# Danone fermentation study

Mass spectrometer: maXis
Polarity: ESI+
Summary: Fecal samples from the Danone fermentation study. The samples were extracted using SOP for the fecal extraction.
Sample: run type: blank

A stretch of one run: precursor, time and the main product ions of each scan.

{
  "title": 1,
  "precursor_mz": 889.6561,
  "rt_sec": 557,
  "ms2": [[87.044, 21.1], [99.078, 16.0], [101.094, 10.1], [115.074, 20.0], [117.090, 100.0], [118.093, 12.2], [135.098, 12.0], [175.133, 82.8], [186.122, 12.3], [215.148, 24.6], [233.173, 48.7], [244.167, 25.8], [273.188, 24.7], [282.194, 12.2], [291.218, 28.8], [331.223, 19.0], [887.112, 10.3], [887.604, 27.8]]
}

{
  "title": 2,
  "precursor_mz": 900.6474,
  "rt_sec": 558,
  "ms2": [[87.044, 7.3], [99.080, 6.8], [115.075, 6.3], [117.090, 36.2], [157.122, 7.6], [175.133, 18.9], [215.144, 7.2], [233.170, 9.1], [291.220, 6.9], [313.198, 5.7], [331.218, 5.6], [349.259, 5.7], [429.285, 6.4], [897.655, 10.4], [898.176, 13.5], [898.660, 12.9], [899.147, 13.8], [900.651, 100.0]]
}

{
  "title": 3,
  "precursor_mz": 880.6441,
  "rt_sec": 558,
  "ms2": [[87.045, 22.9], [99.082, 19.3], [101.098, 19.3], [108.086, 13.1], [115.074, 15.9], [117.092, 67.2], [146.114, 8.9], [157.120, 12.4], [159.130, 9.6], [175.133, 100.0], [176.133, 12.6], [204.151, 26.2], [233.176, 48.8], [262.195, 10.8], [349.255, 18.5], [407.301, 8.3], [877.600, 9.1], [877.660, 6.9]]
}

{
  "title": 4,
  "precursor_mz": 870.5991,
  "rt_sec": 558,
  "ms2": [[81.032, 10.3], [87.044, 45.1], [203.132, 13.1], [229.142, 12.2], [459.216, 13.3], [461.228, 12.0], [533.257, 56.5], [534.263, 14.2], [592.268, 28.9], [593.280, 100.0], [594.285, 36.1], [849.575, 11.7], [850.081, 11.7], [850.581, 10.3], [867.614, 17.4], [868.143, 13.2], [868.629, 11.3], [870.606, 81.4]]
}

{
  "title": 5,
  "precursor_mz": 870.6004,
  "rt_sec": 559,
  "ms2": [[81.030, 8.8], [87.043, 50.5], [117.090, 8.4], [175.134, 10.4], [459.215, 8.9], [533.257, 55.5], [534.257, 12.6], [592.269, 34.3], [593.275, 82.0], [594.281, 26.0], [595.282, 12.6], [849.571, 10.7], [850.081, 14.3], [850.581, 10.4], [867.621, 38.0], [868.130, 27.0], [868.640, 24.8], [870.595, 100.0]]
}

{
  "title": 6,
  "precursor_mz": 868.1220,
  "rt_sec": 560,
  "ms2": [[87.044, 98.9], [99.080, 16.5], [115.077, 17.2], [117.090, 27.8], [175.129, 22.1], [203.126, 19.7], [459.223, 9.9], [460.219, 13.3], [505.224, 13.8], [533.258, 57.9], [534.257, 13.9], [592.262, 23.1], [593.278, 100.0], [594.279, 32.4], [849.584, 21.4], [850.080, 13.3], [850.602, 9.6], [868.124, 39.7]]
}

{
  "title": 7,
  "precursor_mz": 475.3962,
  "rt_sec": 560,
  "ms2": [[121.012, 5.2], [137.009, 11.3], [138.009, 5.2], [153.004, 23.0], [154.008, 7.4], [155.019, 34.3], [171.014, 74.9], [172.015, 15.2], [173.009, 5.7], [223.118, 13.8], [239.121, 4.4], [241.107, 5.5], [363.175, 4.8], [391.309, 10.2], [419.240, 6.3], [472.335, 6.5], [473.342, 8.8], [475.402, 100.0]]
}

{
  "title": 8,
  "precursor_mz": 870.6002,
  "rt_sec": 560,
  "ms2": [[87.043, 49.6], [115.074, 6.7], [117.091, 11.5], [175.131, 7.9], [203.128, 14.0], [293.204, 5.6], [460.229, 5.9], [533.256, 20.4], [534.259, 10.9], [592.268, 12.4], [593.274, 38.6], [594.279, 13.3], [849.585, 19.3], [850.555, 5.2], [867.624, 37.5], [868.120, 20.0], [868.619, 17.8], [870.603, 100.0]]
}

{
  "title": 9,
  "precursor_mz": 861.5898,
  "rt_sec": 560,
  "ms2": [[81.031, 5.2], [87.044, 100.0], [88.048, 6.6], [101.098, 5.6], [115.075, 8.3], [117.089, 26.5], [145.084, 10.2], [157.124, 7.1], [175.131, 8.0], [200.121, 18.1], [203.128, 27.1], [229.145, 16.3], [233.174, 8.1], [258.164, 16.5], [261.173, 10.3], [287.186, 7.7], [291.217, 5.3], [319.214, 5.3]]
}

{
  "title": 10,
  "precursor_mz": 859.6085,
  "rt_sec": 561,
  "ms2": [[81.032, 10.2], [87.044, 100.0], [101.094, 9.1], [115.074, 9.4], [117.089, 21.5], [145.084, 14.6], [175.133, 18.2], [200.120, 7.8], [203.125, 43.8], [229.146, 25.5], [233.175, 21.0], [258.161, 28.6], [261.166, 15.2], [284.703, 11.7], [287.188, 13.5], [291.216, 8.9], [316.209, 16.2], [319.218, 8.0]]
}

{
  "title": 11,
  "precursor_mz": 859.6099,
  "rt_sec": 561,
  "ms2": [[81.031, 9.8], [87.043, 100.0], [88.048, 5.8], [115.076, 7.8], [117.091, 13.1], [145.085, 7.7], [200.121, 21.2], [203.127, 28.1], [204.131, 5.6], [229.142, 27.9], [233.174, 10.9], [258.164, 10.3], [261.172, 9.2], [284.703, 5.4], [287.185, 7.7], [316.214, 5.2], [316.713, 6.5], [417.243, 8.1]]
}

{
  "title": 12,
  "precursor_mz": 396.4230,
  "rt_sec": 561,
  "ms2": [[93.074, 5.1], [95.084, 6.8], [131.075, 4.6], [135.116, 10.0], [142.077, 4.7], [145.001, 5.4], [151.097, 5.4], [155.012, 5.1], [200.205, 5.1], [214.250, 4.7], [239.091, 4.9], [239.149, 4.6], [290.940, 5.3], [308.189, 5.6], [337.112, 6.4], [377.326, 6.8], [379.300, 5.9], [396.419, 100.0]]
}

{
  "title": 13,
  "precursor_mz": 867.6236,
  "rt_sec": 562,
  "ms2": [[87.044, 100.0], [117.090, 44.2], [200.123, 15.9], [203.127, 30.0], [233.173, 28.3], [261.173, 16.8], [359.202, 17.3], [459.225, 21.0], [460.224, 40.1], [533.257, 89.2], [534.258, 34.8], [592.268, 46.1], [593.280, 82.0], [594.271, 39.6], [849.565, 20.7], [850.074, 35.0], [866.082, 18.9], [867.627, 45.2]]
}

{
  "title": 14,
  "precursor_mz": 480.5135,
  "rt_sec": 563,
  "ms2": [[87.045, 9.8], [142.949, 7.3], [145.066, 8.1], [149.132, 6.8], [172.010, 9.8], [173.010, 15.4], [180.064, 8.8], [183.171, 7.1], [214.947, 8.1], [226.196, 13.4], [226.217, 12.1], [343.229, 8.1], [381.328, 8.1], [394.293, 7.1], [432.841, 8.8], [461.432, 6.8], [478.387, 8.8], [480.517, 100.0]]
}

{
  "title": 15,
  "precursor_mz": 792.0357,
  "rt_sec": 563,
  "ms2": [[87.046, 20.5], [99.082, 57.2], [101.097, 27.8], [115.074, 20.9], [117.089, 33.7], [157.122, 62.4], [175.131, 26.5], [177.118, 32.9], [215.170, 42.7], [264.187, 20.5], [334.231, 18.4], [747.488, 35.9], [788.539, 19.2], [789.058, 64.1], [789.561, 79.4], [790.060, 35.9], [790.124, 18.8], [792.034, 100.0]]
}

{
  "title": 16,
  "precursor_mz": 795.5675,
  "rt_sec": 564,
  "ms2": [[99.079, 52.8], [101.096, 20.4], [117.090, 37.9], [157.121, 44.4], [175.135, 25.9], [190.903, 16.4], [206.138, 28.4], [233.175, 22.3], [235.161, 24.2], [264.177, 14.7], [273.193, 18.7], [293.701, 22.9], [769.545, 14.1], [791.532, 73.9], [792.038, 93.7], [792.537, 100.0], [793.032, 19.8], [793.493, 74.3]]
}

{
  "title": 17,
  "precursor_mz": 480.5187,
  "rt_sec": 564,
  "ms2": [[87.046, 5.9], [99.086, 6.1], [133.086, 10.2], [163.151, 6.8], [173.015, 14.1], [175.131, 6.8], [177.114, 5.9], [225.045, 6.6], [254.246, 5.9], [282.279, 11.6], [284.300, 6.4], [315.174, 6.4], [392.315, 7.5], [477.405, 9.8], [478.349, 5.9], [478.433, 9.1], [478.510, 6.1], [480.512, 100.0]]
}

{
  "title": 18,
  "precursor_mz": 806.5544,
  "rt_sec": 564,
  "ms2": [[87.045, 28.6], [108.083, 12.5], [117.090, 33.4], [135.118, 16.7], [157.125, 14.0], [175.131, 19.8], [177.116, 15.2], [215.165, 15.8], [233.178, 13.4], [235.158, 23.4], [258.164, 24.6], [267.184, 14.6], [293.199, 14.6], [337.097, 21.0], [769.672, 14.6], [804.081, 54.7], [804.586, 49.5], [806.554, 100.0]]
}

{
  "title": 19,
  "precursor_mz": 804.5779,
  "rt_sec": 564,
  "ms2": [[99.081, 39.9], [115.074, 22.5], [137.102, 16.5], [146.822, 17.4], [157.119, 17.0], [175.131, 34.4], [200.123, 27.1], [233.177, 28.4], [253.204, 22.5], [297.224, 18.3], [349.258, 18.8], [353.237, 20.2], [371.232, 17.4], [785.548, 20.2], [801.575, 22.0], [802.092, 32.6], [802.593, 19.7], [804.590, 100.0]]
}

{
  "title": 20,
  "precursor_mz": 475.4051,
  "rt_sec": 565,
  "ms2": [[121.016, 12.4], [137.007, 19.1], [138.011, 5.9], [153.003, 14.4], [155.018, 14.7], [171.014, 44.1], [172.013, 4.8], [223.124, 10.4], [239.112, 4.8], [240.110, 3.7], [391.312, 5.1], [392.304, 6.8], [419.225, 6.4], [447.333, 5.1], [472.336, 7.3], [473.312, 9.8], [473.353, 9.5], [475.398, 100.0]]
}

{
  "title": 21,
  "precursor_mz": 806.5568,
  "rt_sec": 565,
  "ms2": [[99.079, 10.4], [115.073, 5.3], [157.124, 7.6], [159.141, 4.2], [175.129, 9.7], [206.143, 4.8], [235.166, 6.2], [318.224, 3.9], [387.265, 3.8], [577.401, 4.8], [688.490, 4.3], [735.501, 4.5], [756.479, 3.9], [803.585, 3.9], [804.076, 36.3], [804.498, 5.4], [804.583, 24.9], [806.558, 100.0]]
}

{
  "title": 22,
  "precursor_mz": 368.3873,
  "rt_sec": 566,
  "ms2": [[88.076, 1.4], [117.111, 1.6], [129.058, 1.7], [130.029, 1.4], [137.136, 2.5], [163.158, 1.4], [200.159, 1.6], [241.129, 1.5], [305.826, 1.7], [310.263, 1.7], [327.253, 1.8], [337.166, 1.9], [352.289, 1.4], [355.065, 2.0], [366.136, 20.0], [366.188, 2.2], [366.375, 2.0], [368.389, 100.0]]
}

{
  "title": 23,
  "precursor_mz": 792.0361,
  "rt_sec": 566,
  "ms2": [[81.031, 15.9], [99.080, 34.2], [157.122, 53.0], [177.117, 9.1], [206.146, 13.9], [207.132, 8.1], [215.166, 11.1], [233.172, 11.6], [235.162, 13.1], [429.280, 9.7], [747.481, 8.2], [748.503, 15.4], [769.519, 11.7], [788.512, 8.2], [789.052, 23.5], [789.553, 30.7], [790.060, 16.4], [792.039, 100.0]]
}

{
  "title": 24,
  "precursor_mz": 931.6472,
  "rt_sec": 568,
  "ms2": [[81.030, 3.8], [99.082, 2.9], [117.091, 9.7], [175.130, 5.0], [233.177, 3.7], [291.209, 4.3], [293.246, 2.4], [302.196, 2.7], [391.292, 2.2], [534.897, 2.2], [621.423, 3.3], [795.548, 2.3], [844.087, 2.5], [921.173, 2.4], [928.677, 8.2], [929.172, 17.5], [929.667, 24.0], [931.642, 100.0]]
}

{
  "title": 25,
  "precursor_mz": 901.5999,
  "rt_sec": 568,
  "ms2": [[81.031, 4.2], [87.043, 31.3], [117.092, 6.6], [157.121, 6.3], [200.122, 4.2], [203.127, 11.8], [229.153, 3.8], [233.176, 5.9], [261.168, 3.3], [842.241, 3.2], [878.596, 11.8], [879.090, 5.9], [879.610, 5.3], [897.644, 6.4], [899.028, 4.9], [899.125, 46.6], [899.626, 46.0], [901.600, 100.0]]
}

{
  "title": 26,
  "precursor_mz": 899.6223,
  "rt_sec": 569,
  "ms2": [[81.030, 11.2], [87.044, 100.0], [115.077, 9.9], [117.090, 11.1], [145.085, 7.9], [200.124, 11.7], [203.129, 16.2], [233.173, 7.6], [258.165, 10.5], [261.172, 12.3], [841.909, 9.0], [878.603, 19.8], [879.095, 19.8], [879.599, 18.7], [896.637, 29.1], [897.148, 26.5], [897.641, 20.4], [899.620, 92.6]]
}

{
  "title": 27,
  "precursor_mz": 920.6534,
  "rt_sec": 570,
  "ms2": [[81.031, 15.6], [87.044, 18.9], [101.096, 21.2], [115.077, 21.0], [117.090, 100.0], [175.133, 63.2], [215.145, 31.0], [233.177, 52.5], [244.166, 24.9], [247.933, 23.2], [273.189, 21.4], [321.931, 20.9], [331.235, 18.9], [565.965, 27.9], [677.977, 68.6], [789.989, 64.9], [916.627, 25.6], [917.129, 15.7]]
}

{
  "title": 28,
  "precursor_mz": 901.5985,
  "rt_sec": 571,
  "ms2": [[81.030, 2.1], [87.044, 24.8], [88.048, 2.1], [175.134, 2.7], [203.126, 3.9], [261.169, 4.3], [417.241, 2.8], [841.915, 3.6], [878.599, 13.9], [879.102, 4.2], [879.591, 3.4], [897.644, 6.0], [898.153, 2.2], [899.118, 38.5], [899.620, 53.6], [899.719, 2.2], [899.926, 2.5], [901.599, 100.0]]
}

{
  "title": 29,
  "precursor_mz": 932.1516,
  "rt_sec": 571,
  "ms2": [[117.090, 5.1], [175.133, 3.1], [233.176, 3.2], [244.166, 3.2], [313.208, 2.1], [331.208, 2.1], [389.260, 1.7], [447.288, 3.2], [601.497, 2.7], [679.456, 2.2], [735.485, 2.0], [928.642, 1.9], [929.166, 23.1], [929.672, 29.8], [930.175, 14.6], [930.246, 2.7], [930.638, 12.3], [932.146, 100.0]]
}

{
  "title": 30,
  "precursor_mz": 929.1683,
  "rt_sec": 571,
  "ms2": [[81.033, 6.9], [87.046, 10.3], [99.078, 10.6], [117.091, 35.6], [157.103, 7.1], [175.131, 27.0], [233.174, 16.4], [285.005, 6.8], [291.217, 11.5], [309.236, 7.4], [349.256, 7.3], [387.235, 7.2], [603.400, 7.1], [844.563, 9.2], [911.633, 8.6], [926.695, 11.3], [927.179, 9.8], [929.170, 100.0]]
}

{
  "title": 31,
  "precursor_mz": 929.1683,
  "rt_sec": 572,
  "ms2": [[81.031, 19.0], [117.092, 34.7], [175.131, 14.9], [186.127, 11.4], [233.177, 10.5], [271.143, 6.3], [273.179, 8.6], [291.217, 14.0], [302.213, 10.2], [389.244, 10.1], [447.302, 8.3], [563.383, 6.7], [735.481, 8.9], [795.538, 6.7], [796.546, 6.7], [926.699, 14.4], [927.200, 28.8], [929.169, 100.0]]
}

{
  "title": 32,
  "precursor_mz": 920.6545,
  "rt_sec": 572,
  "ms2": [[87.045, 24.4], [99.080, 19.6], [117.090, 100.0], [175.131, 54.2], [233.174, 40.1], [244.167, 17.4], [247.934, 32.5], [273.187, 20.7], [291.215, 28.8], [302.210, 23.5], [321.930, 23.5], [565.963, 24.3], [677.982, 58.9], [678.974, 22.8], [789.983, 73.2], [916.619, 27.1], [917.118, 39.0], [917.625, 26.0]]
}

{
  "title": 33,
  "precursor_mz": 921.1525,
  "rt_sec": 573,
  "ms2": [[99.079, 24.0], [101.096, 12.9], [117.091, 100.0], [157.125, 13.8], [175.133, 56.4], [215.145, 16.8], [233.176, 32.4], [244.171, 26.0], [245.938, 15.5], [247.934, 23.4], [273.193, 13.4], [302.207, 14.5], [321.932, 19.1], [331.227, 16.6], [389.275, 13.4], [565.968, 12.4], [677.973, 45.2], [789.991, 57.4]]
}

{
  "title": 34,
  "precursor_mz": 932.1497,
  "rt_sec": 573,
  "ms2": [[81.031, 3.3], [99.079, 2.5], [117.090, 5.7], [157.101, 3.3], [175.133, 5.1], [186.125, 3.4], [233.171, 5.8], [273.188, 2.9], [389.250, 2.4], [487.325, 2.6], [921.148, 3.9], [928.147, 3.5], [928.670, 2.3], [929.166, 20.6], [929.670, 22.8], [930.169, 15.2], [930.634, 10.3], [932.150, 100.0]]
}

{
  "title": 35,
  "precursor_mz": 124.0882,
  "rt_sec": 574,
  "ms2": [[84.046, 1.8], [100.948, 2.3], [116.972, 3.1], [124.088, 100.0]]
}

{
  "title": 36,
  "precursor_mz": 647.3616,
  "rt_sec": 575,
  "ms2": [[115.114, 4.5], [117.090, 9.5], [172.019, 4.9], [175.132, 5.5], [186.152, 4.9], [301.138, 4.7], [337.005, 4.4], [337.105, 100.0], [338.112, 7.1], [365.147, 5.6], [435.250, 4.8], [459.421, 4.5], [477.214, 6.4], [622.417, 5.8], [644.504, 6.2], [645.462, 9.5], [645.497, 7.5], [647.363, 66.5]]
}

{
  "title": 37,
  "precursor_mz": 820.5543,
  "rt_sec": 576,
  "ms2": [[81.032, 5.6], [99.080, 13.1], [101.059, 7.5], [117.093, 18.2], [157.123, 10.7], [158.127, 7.7], [175.135, 15.0], [177.121, 5.6], [203.127, 7.2], [233.172, 7.7], [349.260, 6.1], [797.546, 8.6], [816.597, 5.7], [817.644, 5.5], [818.079, 25.0], [818.576, 21.6], [818.705, 5.6], [820.556, 100.0]]
}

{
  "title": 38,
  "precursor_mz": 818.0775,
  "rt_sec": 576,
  "ms2": [[87.046, 25.8], [99.079, 28.7], [115.079, 24.3], [117.088, 42.2], [157.123, 77.2], [175.133, 30.6], [215.163, 26.5], [224.167, 20.5], [764.529, 26.5], [798.053, 19.8], [814.537, 71.3], [814.831, 20.5], [815.060, 51.1], [815.556, 62.7], [815.601, 70.2], [816.086, 51.5], [816.573, 30.2], [818.079, 100.0]]
}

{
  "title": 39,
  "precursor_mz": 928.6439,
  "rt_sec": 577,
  "ms2": [[81.032, 6.4], [87.044, 49.1], [117.091, 11.9], [203.126, 7.9], [233.175, 10.2], [299.066, 6.9], [355.070, 6.3], [371.102, 9.5], [372.102, 9.9], [373.121, 6.4], [429.089, 6.9], [907.610, 11.0], [908.125, 17.0], [908.618, 5.8], [925.673, 15.9], [926.161, 24.0], [926.672, 14.4], [928.642, 100.0]]
}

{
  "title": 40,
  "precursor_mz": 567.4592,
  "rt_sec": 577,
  "ms2": [[281.291, 9.8], [282.279, 100.0], [283.282, 15.9], [299.305, 11.9], [309.329, 14.1], [310.311, 84.3], [311.315, 21.8], [312.313, 3.1], [327.336, 17.1], [328.335, 5.3], [564.669, 3.2], [564.727, 4.0], [565.568, 98.5], [567.458, 48.7]]
}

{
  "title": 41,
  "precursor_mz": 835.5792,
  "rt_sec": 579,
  "ms2": [[87.045, 14.4], [99.080, 21.8], [117.091, 22.8], [157.122, 24.9], [175.134, 12.0], [233.175, 10.5], [235.163, 11.9], [438.289, 10.6], [467.310, 17.6], [505.337, 10.7], [563.393, 11.7], [583.402, 11.4], [621.423, 10.3], [679.465, 12.5], [795.553, 9.6], [833.098, 22.8], [833.603, 24.6], [835.582, 100.0]]
}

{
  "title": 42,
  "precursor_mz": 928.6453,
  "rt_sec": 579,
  "ms2": [[87.044, 86.4], [99.079, 8.7], [117.090, 8.3], [145.089, 6.6], [203.129, 9.6], [225.044, 8.6], [261.173, 9.5], [285.010, 4.8], [341.195, 6.1], [355.070, 6.3], [907.609, 24.5], [908.124, 15.2], [908.611, 10.8], [909.112, 4.8], [925.652, 18.2], [926.165, 24.9], [926.667, 18.0], [928.644, 100.0]]
}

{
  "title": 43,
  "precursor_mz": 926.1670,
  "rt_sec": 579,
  "ms2": [[87.044, 72.5], [115.076, 6.8], [117.089, 8.3], [203.130, 17.8], [233.173, 8.3], [247.931, 8.6], [355.070, 8.6], [359.028, 11.5], [373.097, 8.5], [565.965, 7.3], [677.976, 9.2], [789.990, 17.4], [791.003, 7.3], [907.623, 20.4], [908.109, 11.2], [922.006, 100.0], [923.012, 60.2], [926.163, 32.3]]
}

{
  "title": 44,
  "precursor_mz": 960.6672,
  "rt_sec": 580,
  "ms2": [[117.092, 3.9], [175.139, 3.2], [233.172, 6.7], [291.216, 4.5], [302.209, 2.5], [315.181, 2.6], [337.101, 4.4], [912.663, 2.7], [930.597, 3.5], [931.611, 2.7], [956.214, 6.5], [956.716, 8.4], [957.181, 5.8], [957.680, 5.0], [958.190, 26.9], [958.688, 31.1], [959.089, 2.8], [960.669, 100.0]]
}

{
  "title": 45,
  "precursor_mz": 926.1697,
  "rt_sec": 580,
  "ms2": [[81.032, 6.9], [87.044, 54.4], [117.090, 8.0], [203.128, 13.8], [247.930, 8.6], [299.066, 8.8], [355.070, 10.1], [371.105, 7.8], [429.095, 7.0], [677.986, 10.4], [789.994, 13.4], [907.626, 13.0], [908.117, 16.2], [908.628, 8.0], [922.008, 100.0], [923.011, 47.2], [924.018, 8.4], [926.176, 21.0]]
}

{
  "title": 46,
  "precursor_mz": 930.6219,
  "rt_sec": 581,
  "ms2": [[81.032, 3.2], [87.044, 27.9], [115.078, 2.8], [117.090, 4.2], [157.128, 2.4], [203.126, 3.0], [261.170, 2.3], [356.074, 2.6], [879.598, 2.3], [907.628, 7.9], [908.115, 9.0], [908.612, 2.9], [909.121, 2.9], [926.174, 3.3], [926.661, 3.5], [928.149, 28.1], [928.643, 31.5], [930.621, 100.0]]
}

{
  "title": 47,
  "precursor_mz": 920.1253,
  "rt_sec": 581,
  "ms2": [[87.044, 100.0], [145.087, 11.9], [175.134, 12.2], [200.121, 18.4], [203.127, 25.2], [229.144, 18.1], [233.174, 14.5], [246.923, 8.9], [247.934, 13.0], [250.911, 10.2], [258.168, 18.0], [287.186, 20.9], [321.929, 12.3], [355.069, 9.4], [565.968, 8.7], [677.979, 33.9], [789.988, 32.1], [835.576, 10.5]]
}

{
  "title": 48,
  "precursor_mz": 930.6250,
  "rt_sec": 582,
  "ms2": [[87.044, 14.8], [88.048, 2.4], [99.082, 3.5], [117.088, 4.9], [145.088, 3.0], [175.133, 2.1], [203.128, 4.6], [261.167, 3.2], [879.105, 2.8], [907.612, 5.4], [908.115, 10.0], [908.619, 4.2], [926.181, 3.0], [926.669, 2.3], [927.651, 2.2], [928.147, 46.3], [928.645, 45.7], [930.620, 100.0]]
}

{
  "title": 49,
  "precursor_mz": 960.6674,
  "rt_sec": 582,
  "ms2": [[87.045, 5.0], [117.090, 11.1], [175.133, 4.3], [291.216, 4.3], [331.221, 2.3], [563.375, 3.1], [661.446, 3.0], [873.604, 4.4], [956.191, 2.4], [956.711, 2.8], [957.184, 3.7], [957.659, 7.9], [957.708, 3.8], [958.124, 3.3], [958.191, 32.0], [958.689, 36.3], [959.074, 2.3], [960.668, 100.0]]
}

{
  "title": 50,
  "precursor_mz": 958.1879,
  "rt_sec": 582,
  "ms2": [[81.029, 9.2], [117.091, 23.6], [175.133, 21.3], [233.173, 16.3], [291.223, 13.8], [313.205, 6.6], [337.107, 7.7], [340.242, 7.3], [368.292, 6.7], [406.681, 6.9], [505.330, 12.4], [531.315, 7.9], [680.487, 7.0], [793.512, 6.6], [841.575, 7.6], [955.687, 15.6], [956.217, 14.0], [958.190, 100.0]]
}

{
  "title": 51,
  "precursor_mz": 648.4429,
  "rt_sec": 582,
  "ms2": [[81.031, 6.1], [99.081, 3.4], [101.095, 3.4], [115.074, 3.6], [117.092, 14.2], [175.132, 5.4], [186.123, 7.9], [233.175, 3.1], [262.253, 3.6], [305.868, 3.1], [337.054, 3.1], [337.105, 100.0], [338.107, 12.9], [418.267, 3.4], [608.410, 11.2], [645.490, 3.6], [646.792, 4.5], [648.444, 71.9]]
}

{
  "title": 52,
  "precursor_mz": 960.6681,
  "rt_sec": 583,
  "ms2": [[117.091, 4.1], [175.132, 6.7], [233.177, 3.1], [273.190, 1.8], [291.219, 2.5], [313.197, 2.1], [447.293, 2.0], [949.684, 2.2], [956.226, 1.7], [956.725, 2.9], [957.171, 5.4], [957.685, 4.0], [957.726, 3.4], [958.021, 2.1], [958.193, 29.2], [958.694, 30.7], [959.101, 1.9], [960.668, 100.0]]
}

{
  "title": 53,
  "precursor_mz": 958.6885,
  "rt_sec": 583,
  "ms2": [[81.030, 14.0], [87.045, 12.3], [99.079, 10.8], [117.091, 50.6], [118.096, 8.4], [157.122, 13.1], [175.132, 45.7], [233.176, 16.9], [291.215, 17.1], [795.573, 9.7], [874.107, 8.2], [950.184, 12.3], [954.716, 8.7], [955.704, 15.0], [956.201, 9.4], [956.712, 10.3], [957.180, 14.7], [958.690, 100.0]]
}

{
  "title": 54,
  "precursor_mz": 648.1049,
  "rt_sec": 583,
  "ms2": [[81.033, 8.0], [117.091, 20.0], [157.102, 6.7], [175.132, 9.4], [186.120, 5.5], [215.147, 8.2], [247.833, 7.0], [267.173, 6.8], [286.859, 8.8], [302.205, 7.2], [337.106, 100.0], [338.106, 17.5], [505.331, 6.5], [608.428, 12.7], [609.430, 5.6], [640.787, 6.0], [646.460, 6.6], [648.109, 59.8]]
}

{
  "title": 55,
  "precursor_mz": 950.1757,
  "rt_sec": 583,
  "ms2": [[87.045, 13.9], [101.095, 28.8], [117.091, 91.6], [159.141, 15.1], [175.132, 100.0], [215.144, 33.8], [233.173, 74.1], [244.166, 23.0], [273.187, 44.4], [274.185, 20.6], [291.211, 18.5], [302.204, 13.4], [302.711, 15.1], [349.275, 14.9], [946.146, 45.8], [946.661, 26.9], [947.148, 27.8], [947.660, 17.0]]
}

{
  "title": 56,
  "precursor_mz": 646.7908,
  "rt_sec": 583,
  "ms2": [[117.090, 42.6], [175.133, 27.9], [177.115, 11.6], [186.129, 14.1], [203.093, 13.6], [215.147, 15.4], [233.176, 14.9], [244.169, 15.4], [247.833, 10.5], [267.175, 12.7], [273.190, 11.2], [337.102, 100.0], [389.250, 16.9], [545.373, 10.3], [608.423, 22.0], [611.401, 10.5], [644.522, 13.6], [646.783, 11.2]]
}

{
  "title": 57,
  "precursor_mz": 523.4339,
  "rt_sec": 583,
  "ms2": [[85.102, 2.6], [88.998, 3.6], [114.094, 2.8], [181.017, 2.0], [190.904, 10.0], [191.912, 3.7], [193.121, 2.5], [206.919, 2.2], [208.897, 2.3], [210.929, 2.7], [257.198, 2.2], [270.282, 2.8], [283.176, 2.0], [313.146, 2.1], [353.191, 2.4], [469.228, 2.8], [521.499, 2.6], [523.434, 100.0]]
}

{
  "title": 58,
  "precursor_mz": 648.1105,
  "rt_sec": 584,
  "ms2": [[117.091, 18.6], [139.070, 3.9], [157.122, 5.0], [186.125, 8.9], [186.223, 4.8], [215.146, 7.5], [228.148, 3.7], [233.178, 9.5], [247.829, 10.6], [267.178, 4.2], [286.860, 6.2], [291.216, 4.1], [337.103, 100.0], [338.108, 14.1], [389.257, 4.9], [496.339, 3.7], [646.434, 6.9], [648.111, 84.8]]
}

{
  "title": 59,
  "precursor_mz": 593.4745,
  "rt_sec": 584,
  "ms2": [[117.088, 7.3], [133.089, 8.8], [213.008, 8.3], [258.998, 7.1], [283.271, 9.2], [309.331, 23.2], [310.311, 82.7], [311.311, 17.7], [365.137, 7.3], [366.209, 7.5], [433.299, 32.1], [434.301, 15.0], [509.283, 7.5], [577.387, 11.1], [590.485, 19.0], [591.443, 15.7], [591.582, 9.6], [593.472, 100.0]]
}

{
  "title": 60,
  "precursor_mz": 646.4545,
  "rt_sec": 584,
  "ms2": [[81.031, 16.7], [117.092, 32.4], [175.134, 28.0], [215.147, 21.9], [233.173, 18.2], [273.188, 13.3], [303.215, 12.3], [313.194, 17.2], [319.188, 12.0], [337.103, 100.0], [364.254, 12.8], [371.234, 15.2], [389.248, 17.0], [429.279, 16.2], [544.347, 12.8], [554.372, 14.5], [603.395, 14.7], [643.491, 26.3]]
}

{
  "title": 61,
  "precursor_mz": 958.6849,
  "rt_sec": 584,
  "ms2": [[81.032, 4.3], [87.045, 4.0], [99.078, 5.0], [117.091, 24.7], [175.131, 16.2], [176.136, 5.8], [233.176, 18.2], [291.215, 8.0], [389.258, 5.0], [793.492, 6.1], [955.193, 6.2], [955.718, 26.7], [956.213, 22.1], [956.728, 10.0], [956.995, 8.1], [957.113, 6.2], [957.181, 11.0], [958.687, 100.0]]
}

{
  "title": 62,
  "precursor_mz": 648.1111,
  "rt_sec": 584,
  "ms2": [[117.088, 8.2], [175.132, 4.5], [233.170, 6.6], [244.162, 4.9], [247.836, 5.1], [273.190, 4.5], [305.869, 4.8], [326.225, 4.3], [337.104, 100.0], [338.099, 7.7], [363.916, 3.8], [447.289, 5.1], [516.363, 4.2], [603.481, 4.0], [612.424, 3.6], [645.512, 4.2], [646.432, 4.8], [648.111, 57.3]]
}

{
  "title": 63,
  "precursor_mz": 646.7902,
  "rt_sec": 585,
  "ms2": [[81.031, 5.5], [117.091, 24.9], [157.122, 4.8], [175.133, 8.2], [186.126, 15.8], [244.168, 5.1], [247.830, 8.0], [248.159, 8.0], [273.186, 10.0], [319.191, 4.6], [337.037, 4.7], [337.106, 100.0], [378.780, 4.7], [447.296, 4.7], [505.329, 6.4], [563.385, 5.0], [641.451, 5.3], [644.473, 8.9]]
}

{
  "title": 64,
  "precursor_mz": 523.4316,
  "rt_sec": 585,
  "ms2": [[190.899, 44.6], [208.922, 12.7], [251.203, 9.4], [270.324, 9.4], [286.213, 7.6], [337.261, 10.0], [357.804, 9.1], [411.798, 11.8], [451.162, 7.6], [469.354, 9.7], [487.504, 8.5], [499.115, 8.8], [503.328, 7.6], [509.445, 10.6], [510.736, 7.9], [521.278, 10.3], [521.453, 11.2], [523.439, 100.0]]
}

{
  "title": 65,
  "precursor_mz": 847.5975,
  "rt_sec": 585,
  "ms2": [[87.044, 54.0], [99.082, 16.8], [101.097, 20.3], [115.072, 20.8], [157.121, 20.8], [175.133, 19.0], [371.098, 28.3], [808.003, 34.0], [827.068, 30.0], [843.549, 19.8], [844.056, 63.1], [844.582, 45.2], [844.628, 35.3], [845.086, 38.5], [845.450, 17.1], [845.616, 23.3], [845.682, 20.1], [847.597, 100.0]]
}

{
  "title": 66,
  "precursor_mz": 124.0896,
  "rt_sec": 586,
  "ms2": [[83.061, 1.6], [84.039, 3.3], [102.956, 1.1], [116.974, 1.6], [124.087, 100.0]]
}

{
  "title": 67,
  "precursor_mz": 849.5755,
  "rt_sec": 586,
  "ms2": [[87.044, 21.6], [99.080, 37.3], [117.090, 26.4], [157.121, 19.0], [215.164, 9.1], [233.175, 13.3], [235.159, 8.9], [337.114, 8.0], [563.982, 9.1], [805.519, 8.0], [807.994, 24.2], [845.596, 12.7], [846.583, 10.9], [847.095, 42.6], [847.227, 12.7], [847.603, 56.7], [847.680, 9.1], [849.575, 100.0]]
}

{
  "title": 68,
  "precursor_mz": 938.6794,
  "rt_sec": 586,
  "ms2": [[87.044, 39.4], [117.092, 100.0], [137.110, 12.2], [175.131, 78.6], [203.132, 23.0], [204.156, 14.3], [218.152, 12.2], [233.179, 46.0], [291.216, 47.1], [300.216, 13.5], [329.260, 11.9], [337.106, 14.8], [349.259, 15.6], [367.274, 13.0], [406.405, 12.7], [505.332, 11.9], [523.380, 14.8], [936.684, 19.6]]
}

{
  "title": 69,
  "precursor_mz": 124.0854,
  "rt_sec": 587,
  "ms2": [[83.056, 2.4], [84.045, 1.8], [107.058, 1.7], [112.042, 1.8], [115.963, 1.9], [116.973, 1.7], [124.086, 100.0]]
}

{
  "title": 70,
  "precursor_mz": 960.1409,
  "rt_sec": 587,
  "ms2": [[81.033, 5.7], [87.045, 28.8], [115.073, 5.0], [117.092, 19.0], [175.135, 10.2], [203.127, 8.7], [233.172, 6.2], [291.223, 5.9], [337.102, 9.1], [874.610, 5.9], [936.647, 5.8], [937.139, 7.8], [937.644, 13.7], [957.167, 37.2], [957.311, 4.9], [957.672, 37.3], [958.180, 32.9], [960.144, 100.0]]
}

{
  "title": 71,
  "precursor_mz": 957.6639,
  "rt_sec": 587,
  "ms2": [[87.044, 79.5], [99.079, 27.2], [117.090, 22.0], [175.134, 27.2], [203.128, 19.8], [390.256, 11.1], [503.318, 11.4], [737.500, 11.4], [874.120, 12.7], [911.606, 11.6], [936.634, 11.8], [937.112, 22.9], [937.638, 27.8], [938.155, 14.5], [955.190, 16.0], [955.636, 14.9], [955.703, 36.7], [957.667, 100.0]]
}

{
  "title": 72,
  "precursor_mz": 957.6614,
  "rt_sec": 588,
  "ms2": [[87.044, 42.6], [99.080, 7.7], [117.090, 9.6], [145.088, 5.8], [175.134, 10.2], [203.127, 18.9], [233.173, 5.8], [284.710, 5.3], [319.212, 5.5], [793.498, 6.8], [872.594, 7.6], [936.647, 10.5], [937.133, 9.0], [954.686, 29.6], [955.190, 23.5], [955.692, 31.2], [956.051, 5.3], [957.669, 100.0]]
}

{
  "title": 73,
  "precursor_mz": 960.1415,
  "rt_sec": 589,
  "ms2": [[81.033, 3.3], [87.044, 15.1], [117.089, 4.9], [175.132, 2.3], [200.118, 2.3], [203.129, 2.3], [244.162, 2.2], [907.626, 2.3], [936.647, 4.7], [937.143, 5.6], [937.634, 2.3], [938.640, 2.3], [956.203, 4.5], [956.690, 2.9], [957.165, 35.4], [957.668, 42.8], [958.175, 37.0], [960.143, 100.0]]
}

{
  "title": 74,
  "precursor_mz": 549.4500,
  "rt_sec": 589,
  "ms2": [[83.045, 1.8], [111.081, 2.2], [117.149, 2.0], [123.032, 1.6], [190.898, 1.9], [206.190, 1.6], [286.131, 2.4], [297.347, 2.0], [298.346, 6.2], [327.199, 1.6], [337.100, 2.4], [476.083, 1.6], [513.350, 1.6], [531.553, 1.6], [546.457, 2.1], [547.353, 3.6], [547.427, 1.9], [549.451, 100.0]]
}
